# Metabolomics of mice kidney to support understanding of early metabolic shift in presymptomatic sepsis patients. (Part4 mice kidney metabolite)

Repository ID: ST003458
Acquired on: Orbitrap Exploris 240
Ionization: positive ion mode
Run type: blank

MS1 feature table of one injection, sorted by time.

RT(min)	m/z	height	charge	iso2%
7.30	740.188	4.3e5	-	-
7.30	818.323	4.2e5	3	-
7.30	776.621	4.1e5	-	-
7.30	867.163	4.0e5	-	-
7.30	779.038	4.0e5	-	-
7.30	775.356	3.9e5	-	-
7.30	870.747	3.7e5	-	-
7.30	867.869	3.6e5	-	-
7.30	868.927	3.3e5	-	-
7.30	818.377	3.3e5	-	-
7.30	782.930	3.1e5	-	-
7.30	779.408	3.0e5	-	-
7.30	736.692	2.9e5	-	-
7.30	779.302	2.6e5	-	-
7.30	702.421	2.6e5	-	-
7.30	819.934	2.6e5	3	-
7.30	200.107	2.5e5	-	-
7.30	823.705	2.2e5	-	-
7.30	924.796	2.0e5	-	-
7.30	824.538	1.9e5	-	-
7.31	740.138	4.8e5	-	-
7.31	775.515	4.5e5	-	-
7.31	737.241	3.5e5	-	-
7.31	868.867	3.4e5	-	-
7.31	822.034	3.0e5	-	-
7.31	778.615	3.0e5	-	-
7.31	773.937	2.5e5	-	-
7.31	866.518	2.2e5	-	-
7.33	173.117	3.7e5	-	-
7.33	864.041	3.5e5	-	-
7.33	818.208	3.1e5	-	-
7.33	922.982	2.8e5	-	-
7.33	776.887	2.7e5	-	-
7.33	823.594	2.6e5	-	-
7.33	154.123	2.3e5	-	-
7.34	213.112	1.8e5	-	-
7.37	240.157	3.8e5	-	-
7.37	87.044	2.6e5	-	-
7.37	228.150	2.4e5	-	-
7.39	165.127	4.4e5	-	-
7.39	341.244	4.1e5	-	-
7.39	85.065	3.4e5	-	-
7.39	133.086	2.0e5	-	-
7.39	223.118	1.3e5	-	-
7.40	241.038	2.4e5	-	-
7.41	187.133	2.7e5	-	-
7.44	209.115	1.6e5	-	-
7.44	165.091	1.4e5	-	-
7.45	136.022	1.8e5	-	-
7.45	196.170	1.3e5	-	-
7.47	219.047	4.5e5	-	-
7.48	155.143	3.9e5	-	-
7.49	215.164	1.7e5	-	-
7.49	169.086	1.6e5	-	-
7.49	239.164	1.4e5	-	-
7.49	125.096	1.3e5	-	-
7.50	167.107	4.0e5	-	-
7.50	167.091	1.6e5	-	-
7.50	217.107	1.5e5	-	-
7.52	293.196	4.6e5	-	-
7.52	264.873	2.6e5	-	-
7.52	304.175	2.2e5	-	-
7.52	269.138	1.9e5	-	-
7.52	288.922	1.4e5	-	-
7.54	233.132	3.1e5	-	-
7.54	100.076	2.2e5	-	-
7.54	237.110	1.8e5	-	-
7.54	215.128	1.7e5	-	-
7.54	114.066	1.5e5	-	-
7.56	552.338	3.6e5	-	-
7.56	279.051	2.2e5	-	-
7.56	185.154	1.8e5	-	-
7.57	226.951	3.1e5	-	-
7.58	392.233	4.7e5	-	-
7.58	315.134	3.9e5	-	-
7.58	239.059	2.7e5	-	-
7.59	179.143	2.5e5	-	-
7.59	259.201	2.3e5	-	-
7.59	161.132	2.0e5	-	-
7.59	196.170	1.4e5	-	-
7.60	728.443	3.6e5	-	-
7.61	417.265	4.7e5	-	-
7.61	217.068	1.4e5	-	-
7.62	213.149	2.9e5	-	-
7.62	225.110	2.9e5	-	-
7.62	217.143	2.6e5	-	-
7.62	253.142	1.6e5	-	-
7.62	100.112	1.2e5	-	-
7.63	125.096	1.4e5	-	-
7.63	223.118	1.1e5	-	-
7.65	193.120	2.5e5	-	-
7.65	153.091	1.4e5	-	-
7.65	460.780	1.2e5	-	-
7.65	215.127	9.9e4	-	-
7.66	229.143	1.8e5	-	-
7.66	169.086	1.6e5	-	-
7.66	154.123	1.3e5	-	-
7.66	388.254	1.3e5	-	-
7.66	288.922	1.1e5	-	-
7.67	279.204	4.4e5	-	-
7.67	209.115	3.7e5	-	-
7.67	137.096	2.6e5	-	-
7.67	211.133	2.2e5	-	-
7.67	240.196	2.1e5	-	-
7.67	384.296	1.6e5	-	-
7.67	102.091	1.4e5	-	-
7.67	269.137	1.4e5	-	-
7.67	367.270	1.4e5	-	-
7.67	133.086	1.2e5	-	-
7.68	201.149	3.2e5	-	-
7.68	536.407	2.9e5	-	-
7.68	256.191	2.7e5	-	-
7.68	333.145	2.4e5	-	-
7.68	311.183	2.3e5	-	-
7.68	392.228	1.6e5	-	-
7.68	199.133	1.5e5	-	-
7.69	261.110	3.3e5	-	-
7.69	239.127	2.8e5	-	-
7.69	436.254	2.2e5	-	-
7.69	117.091	1.9e5	-	-
7.69	231.159	1.4e5	-	-
7.69	83.060	1.2e5	-	-
7.70	153.127	2.0e5	-	-
7.71	235.169	2.8e5	-	-
7.71	365.303	1.8e5	-	-
7.71	251.164	1.2e5	-	-
7.72	313.077	4.5e5	-	-
7.72	258.206	4.3e5	-	-
7.72	198.185	4.3e5	-	-
7.72	200.165	4.1e5	-	-
7.72	281.173	2.1e5	-	-
7.72	223.131	1.3e5	-	-
7.73	297.046	4.2e5	-	-
7.73	301.058	3.5e5	-	-
7.73	281.051	3.0e5	-	-
7.75	135.117	2.8e5	-	-
7.76	210.185	4.8e5	-	-
7.76	163.039	4.7e5	-	-
7.76	246.222	4.6e5	-	-
7.76	97.101	4.3e5	-	-
7.76	151.148	3.8e5	-	-
7.76	133.101	3.3e5	-	-
7.76	203.086	3.1e5	-	-
7.76	129.091	3.1e5	-	-
7.76	121.101	2.4e5	-	-
7.76	115.075	2.4e5	-	-
7.76	111.080	2.2e5	-	-
7.76	97.065	2.2e5	-	-
7.76	139.112	2.0e5	-	-
7.76	591.485	1.9e5	-	-
7.76	147.117	1.9e5	-	-
7.76	127.112	1.9e5	-	-
7.76	141.091	1.8e5	-	-
7.76	173.078	1.6e5	-	-
7.76	304.176	1.5e5	-	-
7.76	91.054	1.3e5	-	-
7.77	310.201	2.8e5	-	-
7.77	116.107	2.0e5	-	-
7.77	85.065	1.6e5	-	-
7.77	776.201	1.4e5	-	-
7.77	191.143	1.3e5	-	-
7.78	658.288	3.8e5	-	-
7.79	241.178	3.5e5	-	-
7.79	279.093	3.1e5	-	-
7.79	123.080	2.3e5	-	-
7.79	243.159	2.0e5	-	-
7.79	255.196	1.8e5	-	-
7.80	217.143	3.2e5	-	-
7.80	221.154	2.0e5	-	-
7.80	187.133	1.2e5	-	-
7.81	191.164	4.7e5	-	-
7.81	84.081	1.5e5	-	-
7.82	307.063	4.0e5	-	-
7.82	314.850	2.9e5	-	-
7.82	269.174	2.2e5	-	-
7.82	229.143	1.8e5	-	-
7.82	116.071	1.2e5	-	-
7.83	241.141	4.5e5	-	-
7.83	215.164	4.1e5	-	-
7.83	183.138	2.6e5	-	-
7.83	442.337	1.8e5	-	-
7.83	212.165	1.5e5	-	-
7.83	130.086	1.3e5	-	-
7.84	201.149	2.7e5	-	-
7.84	100.076	2.6e5	-	-
7.84	99.044	1.9e5	-	-
7.84	177.164	1.8e5	-	-
7.84	200.165	1.5e5	-	-
7.85	237.147	4.6e5	-	-
7.85	137.132	3.6e5	-	-
7.85	185.154	2.2e5	-	-
7.85	219.138	1.6e5	-	-
7.87	102.091	2.8e5	-	-
7.87	281.174	1.9e5	-	-
7.87	211.144	1.8e5	-	-
7.87	84.044	1.3e5	-	-
7.87	193.122	1.1e5	-	-
7.88	352.984	2.3e5	-	-
7.88	365.303	1.8e5	-	-
7.88	360.048	1.7e5	-	-
